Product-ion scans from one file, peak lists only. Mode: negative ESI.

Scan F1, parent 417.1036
42.996 6
59.011 55
78.956 92
96.968 74
158.925 27
176.932 100
195.002 13
200.939 6
256.889 6
293.099 9
302.959 9
316.871 9
355.097 18
362.933 13
380.849 9
398.862 16
399.095 9
417.105 16

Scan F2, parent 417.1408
41.995 30
59.010 65
61.984 5
119.943 2
178.003 3
198.064 2
200.079 5
214.099 3
240.077 3
241.067 100
243.086 5
254.090 3
256.105 4
267.087 11
283.081 3
311.078 14
338.907 3
357.116 74

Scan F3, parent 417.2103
44.994 1
59.012 4
96.956 1
115.072 1
126.905 3
267.144 1
271.838 1
283.256 1
289.047 2
289.059 3
290.061 3
297.158 1
321.156 1
325.189 2
331.095 1
397.224 4
400.087 1
417.211 100

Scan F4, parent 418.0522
41.996 10
59.011 30
61.986 67
80.962 30
94.977 10
95.010 10
96.957 10
119.943 30
122.975 20
136.987 30
148.058 100
154.946 40
172.952 20
176.039 20
241.069 30
242.079 20
283.263 20
312.070 20

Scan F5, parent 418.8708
59.013 14
78.956 100
96.964 3
133.038 6
148.960 37
156.936 23
158.914 3
166.971 22
180.962 3
208.920 3
226.934 17
242.909 3
244.955 6
250.971 6
322.039 6
331.108 8
338.894 6
338.910 6

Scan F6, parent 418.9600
59.010 29
78.956 100
148.962 43
156.931 20
158.923 4
166.971 28
208.931 4
226.940 16
244.944 4
250.976 8
268.899 4
287.120 4
338.902 6

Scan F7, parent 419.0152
59.011 27
59.015 9
78.954 87
96.959 56
96.967 56
133.043 27
168.987 27
174.943 100
176.939 18
205.023 18
212.959 50
223.038 18
228.952 27
230.950 35
246.975 18
287.120 35
318.889 18
331.105 27

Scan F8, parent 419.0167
59.011 63
78.956 18
96.957 44
114.995 9
133.040 47
159.008 18
164.892 27
174.946 18
223.038 27
267.030 18
287.118 54
310.853 18
321.053 18
331.108 100
331.128 18
340.862 18
375.088 18
375.099 18

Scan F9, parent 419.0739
41.994 6
59.011 100
60.990 6
78.956 6
133.037 25
197.060 13
258.933 25
267.039 13
274.877 25
287.118 31
294.896 13
318.885 18
331.111 93
340.855 18
358.877 13
375.088 13
375.104 18
382.916 13

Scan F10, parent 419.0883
59.010 60
78.958 31
80.962 6
96.961 6
125.032 16
133.035 70
153.069 21
153.079 9
176.997 9
195.001 13
197.009 9
197.060 13
287.120 93
302.932 13
321.045 23
323.054 9
331.110 100
375.101 36

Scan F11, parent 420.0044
45.989 10
59.011 31
61.986 100
138.999 10
148.058 10
150.050 10
154.025 31
164.999 10
197.025 10
220.025 10
220.042 10
241.076 10
248.973 41
262.972 10
289.190 10
333.959 10

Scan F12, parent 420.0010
45.989 10
59.011 31
61.986 100
138.999 10
148.058 10
150.050 10
154.025 31
164.999 10
197.025 10
220.025 10
220.042 10
241.076 10
248.973 41
262.972 10
289.190 10
333.959 10

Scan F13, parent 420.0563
88.033 51
174.037 100
189.026 51
201.085 51
224.073 51
240.070 100
240.083 51
311.067 51
311.081 51
354.080 100
377.042 51

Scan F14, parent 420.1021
124.015 4
167.017 100

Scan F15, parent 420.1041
57.971 19
59.010 4
89.019 100
92.024 3
109.037 3
135.028 23
144.041 3
161.042 61
192.088 3
220.019 3
258.051 6
284.081 3
324.128 4

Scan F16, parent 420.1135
57.971 19
59.010 4
89.019 100
92.024 3
109.037 3
135.028 23
144.041 3
161.042 61
192.088 3
220.019 3
258.051 6
284.081 3
324.128 4

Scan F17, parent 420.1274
57.971 19
59.010 4
89.019 100
92.024 3
109.037 3
135.028 23
144.041 3
161.042 61
192.088 3
220.019 3
258.051 6
284.081 3
324.128 4

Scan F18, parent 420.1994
88.034 50
88.039 50
96.022 25
135.051 25
139.029 50
140.026 50
146.081 50
179.047 50
182.026 50
183.036 50
201.087 100
204.028 25
218.102 75

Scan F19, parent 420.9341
59.011 27
78.957 23
96.966 17
156.932 3
168.989 4
174.945 100
176.943 3
228.954 28
230.952 3
246.966 7
325.181 8

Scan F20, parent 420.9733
59.012 28
72.004 5
78.952 5
132.008 10
178.880 100
180.893 10
204.031 5
258.905 5
270.911 5
323.052 5
325.183 16
325.201 16
332.122 5

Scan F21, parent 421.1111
59.011 100
61.985 6
80.965 10
89.023 14
96.017 4
119.033 7
146.963 4
147.042 9
161.042 5
165.038 29
165.053 36
232.926 11
255.227 5
277.070 16
283.267 17
316.926 6
325.181 51
377.049 6

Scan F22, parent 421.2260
59.009 6
80.962 100
96.959 3
126.904 8
227.130 3
265.146 5
283.253 3
325.178 52
337.201 3
421.226 24

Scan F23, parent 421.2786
59.012 3
80.962 3
119.013 6
255.234 7
282.350 2
283.263 100
325.189 9

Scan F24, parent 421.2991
59.009 4
119.014 3
255.235 7
283.261 100
325.192 8

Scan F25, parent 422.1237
41.996 5
125.033 100

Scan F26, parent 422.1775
88.037 28
115.084 7
157.098 2
159.075 4
201.087 100

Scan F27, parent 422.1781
59.009 2
88.038 50
112.034 2
115.082 10
157.096 2
159.070 2
201.088 100

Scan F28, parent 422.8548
59.010 90
61.983 4
80.959 4
87.044 4
96.956 12
112.983 4
126.903 100
172.955 4
242.111 4
253.063 8
254.070 8
283.270 8
316.926 16
318.915 8
318.935 8
325.184 12
327.155 8
386.957 8

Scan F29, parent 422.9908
59.009 53
78.956 100
96.966 66
168.995 27
174.948 87
176.934 13
212.959 99
212.969 13
228.955 40
246.969 13
248.964 13
248.979 13
252.978 13
253.005 27
317.056 27
335.059 27
350.884 27

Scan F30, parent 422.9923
59.012 82
61.012 12
94.976 35
141.011 100
176.981 57
196.933 12
198.968 12
258.981 12
280.971 12

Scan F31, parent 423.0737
59.011 52
61.986 4
188.043 100
190.034 8
232.035 20
327.179 3
386.930 10

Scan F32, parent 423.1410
103.052 2
147.042 20
165.053 100

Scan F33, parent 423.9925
59.012 14
78.956 100
158.923 28
176.932 28
240.914 14
300.016 14
301.961 28
302.969 28
302.983 14
312.937 28
312.947 14
322.032 14
328.179 14
369.967 14
387.931 42

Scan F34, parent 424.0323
59.012 14
78.956 100
158.923 28
176.932 28
240.914 14
300.016 14
301.961 28
302.969 28
302.983 14
312.937 28
312.947 14
322.032 14
328.179 14
369.967 14
387.931 42

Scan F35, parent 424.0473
61.986 28
103.051 5
104.057 2
120.052 2
125.034 6
147.044 27
148.046 25
165.053 100
165.963 4
166.058 86
339.196 2

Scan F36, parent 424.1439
41.995 9
59.011 42
60.015 9
61.983 34
107.034 9
116.923 17
134.043 100
143.103 26
147.042 26
148.042 9
153.037 34
165.049 34
166.057 26
168.062 26
196.041 17
233.061 17
339.201 42
424.146 61

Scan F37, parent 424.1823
41.995 3
59.013 8
61.981 3
88.037 59
89.041 5
90.040 5
112.038 5
115.084 8
116.087 8
157.099 16
159.026 3
159.075 5
160.076 3
172.955 3
201.086 100
202.086 77
203.089 57

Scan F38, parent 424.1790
41.995 3
59.013 8
61.981 3
88.037 59
89.041 5
90.040 5
112.038 5
115.084 8
116.087 8
157.099 16
159.026 3
159.075 5
160.076 3
172.955 3
201.086 100
202.086 77
203.089 57

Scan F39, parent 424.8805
59.011 76
78.957 100
96.967 51
104.140 25
136.964 25
154.968 100
166.967 25
214.937 25
226.936 25
238.984 25
250.973 51
250.996 25
381.114 25
388.869 25

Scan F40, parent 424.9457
42.995 5
59.010 40
61.988 5
89.024 14
96.955 3
131.084 3
135.030 3
144.044 5
147.023 3
161.042 5
164.074 8
176.032 5
190.036 22
234.063 100
248.092 8
352.927 14
388.880 19
388.897 8

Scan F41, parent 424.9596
59.009 100
60.013 20
61.985 40
70.942 20
92.023 20
94.923 40
111.022 20
135.025 40
152.041 20
152.878 20
152.885 20
152.938 40
162.834 20
171.009 40
180.994 20
206.089 40
269.051 20
269.072 20

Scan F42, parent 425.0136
41.996 12
59.011 59
61.985 47
111.016 100
128.029 12
136.988 12
164.068 12
176.028 12
180.990 12
198.945 12
206.075 12
206.083 36
294.975 24
328.069 12
329.227 12
388.882 12
388.921 24

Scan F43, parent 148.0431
46.993 100
59.010 4
60.972 2
62.960 2
70.980 2

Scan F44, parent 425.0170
59.010 4
78.956 100
96.969 6
135.027 6
164.008 4
174.943 4
270.963 4
283.022 15
311.025 19
329.029 26
388.994 25
407.010 11

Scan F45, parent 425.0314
59.010 25
78.954 50
162.051 25
282.003 25
321.055 25
343.030 100
388.882 25
407.011 25

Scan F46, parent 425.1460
45.989 3
59.010 21
61.985 41
62.980 3
80.962 3
83.048 10
103.052 7
125.031 10
147.046 31
148.044 21
149.043 10
165.053 100
166.057 78
167.060 70
258.920 7
299.147 7
362.117 10
388.886 10

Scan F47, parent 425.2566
59.010 20
96.956 12
126.898 14
224.827 3
274.891 3
297.143 3
297.160 6
311.167 3
325.178 6
327.183 12
329.183 3
339.198 3
361.139 3
361.163 6
380.960 3
388.885 9
425.253 100

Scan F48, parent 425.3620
59.010 37
61.987 61
69.031 12
83.047 100
113.023 12
127.037 25
147.037 12
157.117 37
171.095 37
171.106 25
183.006 12
255.225 25
329.166 12
340.205 12
365.219 12
365.297 12
388.874 12
389.896 25

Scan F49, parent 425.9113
59.010 50
78.950 50
96.957 50
272.943 50
317.923 100
330.065 50
335.871 50
389.932 50

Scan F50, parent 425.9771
42.998 8
59.010 17
60.014 8
61.986 12
144.060 21
190.032 8
191.041 8
198.950 8
224.065 12
234.059 8
257.923 12
258.920 100
280.898 17
311.116 8
339.109 21
382.113 25
389.883 8
389.900 12

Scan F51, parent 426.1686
59.010 47
61.983 32
88.035 63
90.036 16
96.966 100
115.082 16
116.088 32
124.959 16
132.011 16
159.072 16
160.034 32
161.040 32
201.085 79
201.101 32
202.087 89
203.089 32
204.030 63
205.029 47

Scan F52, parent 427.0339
59.011 100
61.985 30
73.024 10
96.953 10
143.101 10
150.029 20
154.939 10
193.053 10
225.000 20
280.241 10
282.982 10
299.028 53
331.266 50
347.065 20
357.010 50
357.029 20
367.343 10
367.359 10

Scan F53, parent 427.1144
59.011 4
160.036 43
204.028 100

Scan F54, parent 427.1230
59.011 44
89.022 2
147.028 5
148.015 2
176.030 5
190.032 100
234.061 2
236.061 2
236.076 2
371.045 3
390.900 2

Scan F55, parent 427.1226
59.011 4
160.036 43
204.028 100

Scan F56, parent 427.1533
59.010 100
61.986 10
89.018 4
94.987 4
112.985 4
134.042 40
143.101 4
153.039 4
165.040 8
165.051 6
166.060 4
167.047 4
168.061 4
233.156 8
276.086 6
279.228 6
367.354 8
427.154 6

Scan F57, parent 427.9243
59.009 100
78.960 33
96.966 100
168.993 33
196.026 33
276.860 33
384.062 33

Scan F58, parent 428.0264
42.995 33
59.011 100
60.012 16
78.957 33
96.960 16
110.029 16
122.981 16
138.979 16
158.918 16
222.986 16
269.074 16
272.959 16
294.044 16
304.025 84
328.044 16
384.109 16

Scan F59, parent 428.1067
59.010 27
98.970 14
160.039 68
201.085 54
204.026 100
225.010 27

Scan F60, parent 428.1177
59.010 27
98.970 14
160.039 68
201.085 54
204.026 100
225.010 27

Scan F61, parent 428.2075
59.008 16
61.986 32
354.130 48
354.151 16
371.134 100
389.883 16
428.208 16

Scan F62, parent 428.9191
59.011 100
78.955 25
96.968 70
141.014 8
168.988 33
169.051 8
171.000 8
241.030 8
259.052 17
276.870 25
277.867 8
294.884 17
320.865 8
338.881 8
392.894 8

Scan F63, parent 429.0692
59.010 15
180.021 3
195.049 100
341.085 3

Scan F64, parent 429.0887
59.012 100
60.972 7
61.986 3
135.025 54
221.155 10
236.102 7
236.117 10
251.096 3
293.051 10
293.181 7

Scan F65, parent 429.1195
59.011 100
60.984 11
167.051 11
341.078 11
347.116 22

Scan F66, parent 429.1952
59.012 67
61.985 41
89.038 27
89.044 14
96.960 27
110.973 27
138.051 14
311.156 14
429.201 100

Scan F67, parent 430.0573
59.011 45
61.986 45
89.022 30
161.040 15
173.998 100
222.001 15
230.064 15
246.018 45
246.035 30
273.062 15
310.110 30

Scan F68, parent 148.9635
74.983 20
78.957 100

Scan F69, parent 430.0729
59.010 31
89.018 6
94.976 6
101.001 6
105.015 50
112.997 11
115.081 6
119.029 17
142.044 11
146.971 37
178.982 11
190.977 11
201.083 11
208.001 11
208.994 100
228.062 11
233.040 17
334.097 62

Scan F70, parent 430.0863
59.010 80
78.956 40
96.967 100
126.051 20
132.021 20
134.039 20
168.995 40
171.005 20
181.062 60
181.978 20
224.062 20
242.074 80
259.956 40
260.044 20
260.063 20
260.081 40
277.865 20
303.910 20

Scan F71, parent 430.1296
45.991 7
59.010 58
60.015 17
61.986 77
89.018 7
118.978 7
125.029 10
125.037 17
126.031 7
132.996 7
133.988 17
147.042 20
156.038 10
165.053 67
166.055 10
171.132 7
282.244 10
304.091 100

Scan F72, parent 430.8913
59.010 100
78.960 6
96.967 3
149.005 6
154.975 27
192.985 3
210.994 6
256.893 3
256.918 3
295.819 3
338.992 3
394.859 3
398.966 3
412.827 3

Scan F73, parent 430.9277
59.011 100
89.037 8
96.967 25
163.021 8
223.024 8
376.905 8

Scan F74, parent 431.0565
59.011 100
89.039 3
110.036 5
133.987 3
147.023 3
149.007 10
153.039 77
154.035 8
196.045 12
197.046 5
223.026 3
234.001 3
236.106 3
265.160 3
283.258 16
338.995 3
